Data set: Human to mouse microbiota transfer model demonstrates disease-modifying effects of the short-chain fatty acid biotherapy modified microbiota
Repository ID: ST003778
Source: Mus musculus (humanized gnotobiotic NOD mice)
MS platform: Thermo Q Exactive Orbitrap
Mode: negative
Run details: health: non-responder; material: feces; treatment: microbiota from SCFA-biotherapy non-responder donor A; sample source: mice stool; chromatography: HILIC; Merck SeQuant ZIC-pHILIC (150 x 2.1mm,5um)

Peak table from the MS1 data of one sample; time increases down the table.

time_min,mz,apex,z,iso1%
11.11,225.0380,4.9e5,-,-
11.11,261.1344,4.6e5,-,-
11.11,339.1183,4.2e5,-,-
11.11,234.0519,4.1e5,-,-
11.11,178.0438,4.1e5,-,-
11.11,311.0760,2.4e5,-,-
11.11,333.0805,2.3e5,-,-
11.11,358.1135,2.2e5,-,-
11.13,174.0771,1.9e6,-,-
11.13,211.0723,4.8e5,-,-
11.13,369.1408,3.3e5,-,-
11.13,336.1084,3.0e5,-,-
11.13,385.1717,3.0e5,-,-
11.13,181.0253,2.6e5,-,-
11.13,221.0931,2.5e5,-,-
11.13,198.0401,2.2e5,-,-
11.14,245.1141,2.4e6,-,-
11.14,181.0600,2.7e5,-,-
11.16,204.0302,1.3e6,-,-
11.16,421.1349,1.1e6,-,-
11.16,218.0666,8.7e5,-,-
11.16,197.0931,6.0e5,-,-
11.16,164.5616,4.3e5,-,-
11.16,171.0774,3.8e5,-,-
11.16,328.1026,3.7e5,-,-
11.16,323.1232,3.2e5,-,-
11.16,360.1770,2.5e5,-,-
11.16,240.1074,2.3e5,-,-
11.16,513.1378,2.2e5,-,-
11.17,89.0242,1.4e6,-,-
11.17,427.1391,1.2e6,-,-
11.17,179.0824,1.1e6,-,-
11.17,332.0778,8.9e5,-,-
11.17,296.1000,5.4e5,-,-
11.17,330.1319,4.2e5,-,-
11.17,219.0985,3.5e5,-,-
11.17,221.0124,2.4e5,-,-
11.17,233.0454,2.3e5,-,-
11.17,303.1198,2.2e5,-,-
11.19,260.0771,1.2e6,-,-
11.19,191.0826,9.7e5,-,-
11.19,284.0445,7.1e5,-,-
11.19,292.1045,4.9e5,-,-
11.19,578.2195,4.7e5,-,-
11.19,117.0192,3.1e5,-,-
11.19,351.1557,3.1e5,-,-
11.19,189.0335,3.0e5,-,-
11.19,184.0251,2.8e5,-,-
11.19,325.1399,2.6e5,-,-
11.19,136.0403,2.6e5,-,-
11.20,157.0506,1.9e6,-,-
11.20,116.0716,1.7e6,-,-
11.20,239.1036,1.7e6,-,-
11.20,202.0179,1.1e6,-,-
11.20,219.0510,7.7e5,-,-
11.20,428.1418,6.5e5,-,-
11.20,291.0720,5.9e5,-,-
11.20,325.0979,5.4e5,-,-
11.20,324.1045,4.2e5,-,-
11.20,338.1100,3.9e5,-,-
11.20,354.0837,3.5e5,-,-
11.20,257.1145,2.9e5,-,-
11.20,264.1092,2.6e5,-,-
11.20,320.1726,2.4e5,-,-
11.20,126.0560,2.4e5,-,-
11.20,190.0509,2.3e5,-,-
11.22,167.0019,1.5e6,-,-
11.22,273.0614,1.2e6,-,-
11.22,269.1144,1.1e6,-,-
11.22,197.0125,7.7e5,-,-
11.22,123.0558,4.3e5,-,-
11.22,222.0982,3.1e5,-,-
11.22,327.0704,2.7e5,-,-
11.22,243.0614,2.7e5,-,-
11.23,93.0451,8.6e5,-,-
11.23,446.1775,8.1e5,1,23
11.23,391.1236,3.0e5,-,-
11.23,160.9890,2.8e5,-,-
11.23,315.0708,2.7e5,-,-
11.23,295.1297,2.6e5,-,-
11.23,411.1359,2.5e5,-,-
11.23,351.1234,2.5e5,-,-
11.23,186.0885,2.2e5,-,-
11.25,347.1138,4.9e5,-,-
11.25,277.1288,4.4e5,-,-
11.25,236.1139,2.7e5,-,-
11.25,217.1191,2.5e5,-,-
11.25,266.0664,2.3e5,-,-
11.26,199.0612,9.2e5,-,-
11.26,319.0608,8.3e5,-,-
11.26,288.0816,4.0e5,-,-
11.26,357.2253,2.8e5,-,-
11.26,172.0251,2.6e5,-,-
11.26,161.0819,2.3e5,-,-
11.28,165.0767,7.0e5,-,-
11.28,188.0564,5.2e5,-,-
11.29,449.1297,9.0e5,-,-
11.29,244.0824,7.8e5,-,-
11.29,281.1133,3.7e5,-,-
11.29,115.0400,3.3e5,-,-
11.29,113.0608,2.6e5,-,-
11.29,422.1367,2.3e5,-,-
11.29,355.1506,2.2e5,-,-
11.31,180.0278,4.8e5,-,-
11.31,159.0375,4.7e5,-,-
11.31,239.0574,4.2e5,-,-
11.31,153.0193,3.9e5,-,-
11.32,253.0929,2.3e6,1,9
11.32,319.0821,1.8e6,1,14
11.32,180.0595,6.7e5,-,-
11.32,152.0354,3.2e5,-,-
11.34,350.1204,1.3e6,-,-
11.34,189.0880,9.1e5,-,-
11.34,343.1179,6.2e5,-,-
11.34,365.1347,4.8e5,-,-
11.34,292.1667,4.0e5,-,-
11.34,243.0716,2.7e5,-,-
11.34,87.0085,2.3e5,-,-
11.34,385.0817,2.3e5,-,-
11.36,201.0516,1.6e6,-,-
11.36,320.0996,7.5e5,-,-
11.36,176.0023,4.8e5,-,-
11.36,150.0556,3.1e5,-,-
11.36,294.0610,2.2e5,-,-
11.36,193.0175,2.2e5,-,-
11.37,262.0721,6.7e5,-,-
11.37,154.0574,4.2e5,-,-
11.37,359.2297,3.1e5,-,-
11.37,399.1772,2.2e5,-,-
11.39,306.1194,8.0e5,-,-
11.39,282.0290,6.6e5,-,-
11.39,355.1022,4.9e5,-,-
11.39,255.0873,3.9e5,-,-
11.39,171.0663,3.6e5,-,-
11.40,408.1157,1.5e6,-,-
11.40,234.0983,2.3e5,-,-
11.40,301.1243,2.2e5,-,-
11.42,219.0874,4.1e5,-,-
11.42,430.0980,2.2e5,-,-
11.43,155.0462,1.5e6,-,-
11.43,278.1245,7.2e5,-,-
11.43,329.0860,2.8e5,-,-
11.43,280.0937,2.2e5,-,-
11.45,172.0980,5.7e5,-,-
11.45,236.0234,2.2e5,-,-
11.46,349.0898,3.6e5,-,-
11.46,187.0248,3.2e5,-,-
11.46,409.1177,3.2e5,-,-
11.46,349.1144,3.0e5,-,-
11.48,239.0923,1.7e6,-,-
11.48,329.2193,7.5e5,-,-
11.48,373.1731,4.6e5,-,-
11.48,273.1341,4.2e5,-,-
11.48,275.1252,3.0e5,-,-
11.49,514.3244,2.3e6,1,29
11.49,172.0616,9.7e5,-,-
11.49,266.0895,9.0e5,-,-
11.49,292.0497,8.4e5,-,-
11.49,740.4932,5.9e5,1,42
11.49,185.0931,5.1e5,-,-
11.49,184.0728,4.3e5,-,-
11.49,389.1722,3.6e5,-,-
11.49,586.3198,3.5e5,-,-
11.49,322.1018,2.2e5,-,-
11.51,209.0125,8.4e5,-,-
11.51,267.0485,6.7e5,-,-
11.51,325.1535,5.0e5,-,-
11.51,223.0459,3.3e5,-,-
11.51,184.0978,3.3e5,-,-
11.51,298.0776,2.9e5,-,-
11.52,463.1837,2.6e5,-,-
11.52,282.1104,2.2e5,-,-
11.54,228.0990,8.6e5,-,-
11.54,222.0694,4.7e5,-,-
11.54,143.0588,2.4e5,-,-
11.55,175.0612,1.1e6,-,-
11.55,150.0421,4.3e5,-,-
11.55,325.0899,2.7e5,-,-
11.57,146.9659,3.3e5,-,-
11.57,386.0927,2.8e5,-,-
11.57,170.0571,2.2e5,-,-
11.57,326.0882,2.2e5,-,-
11.58,216.1135,2.2e6,-,-
11.58,173.0567,2.0e6,-,-
11.58,171.0411,7.9e5,-,-
11.58,186.0768,5.5e5,-,-
11.58,313.1047,4.5e5,-,-
11.58,121.0294,3.0e5,-,-
11.58,215.1102,2.4e5,-,-
11.60,259.1300,1.6e6,1,16
11.60,256.1666,7.7e5,-,-
11.60,197.0455,7.0e5,-,-
11.60,225.0646,4.3e5,-,-
11.60,415.1854,4.3e5,-,-
11.60,353.0844,3.7e5,-,-
11.60,126.9871,2.3e5,-,-
11.61,253.0355,1.4e6,-,-
11.61,193.0716,1.2e6,-,-
11.61,199.0249,5.8e5,-,-
11.61,223.0284,2.7e5,-,-
